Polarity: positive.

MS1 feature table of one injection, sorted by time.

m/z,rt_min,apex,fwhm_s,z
142.097,24.47,3.7e4,17,-
394.332,24.47,2.4e4,16,-
249.206,24.47,2.0e4,38,-
174.369,24.47,1.5e4,7,-
811.381,24.47,6.9e3,13,-
1062.236,24.49,3.9e4,16,1
1064.183,24.49,2.2e4,7,-
262.052,24.49,1.1e4,13,-
174.367,24.49,9.3e3,8,-
261.560,24.49,7.5e3,11,-
1131.383,24.52,2.8e4,19,1
266.232,24.62,4.1e4,12,-
142.097,24.65,3.2e4,19,-
236.184,24.68,3.2e4,7,-
633.915,24.68,1.2e4,22,-
239.212,24.68,5.4e3,15,-
451.163,24.71,3.4e4,6,-
1136.547,24.71,2.9e4,7,-
611.287,24.71,2.0e4,36,-
810.398,24.71,1.9e4,21,-
633.313,24.74,1.2e4,10,-
376.034,24.78,3.3e4,17,-
818.286,24.78,1.4e4,10,-
469.353,24.85,2.2e4,41,-
470.357,24.85,1.1e4,28,-
810.879,24.85,1.1e4,39,-
610.211,24.85,1.1e4,26,-
236.184,24.91,3.0e4,13,-
811.918,24.91,2.5e4,35,-
378.031,24.91,2.0e4,16,-
266.232,24.93,4.3e4,18,-
249.206,24.93,2.4e4,18,-
339.649,24.93,2.2e4,8,-
633.716,24.93,1.6e4,26,-
198.185,24.93,1.3e4,16,-
377.041,24.96,3.8e4,28,-
1119.725,24.96,2.1e4,71,-
633.515,24.96,1.9e4,35,-
609.299,24.96,8.3e3,31,-
142.098,24.96,5.3e3,15,-
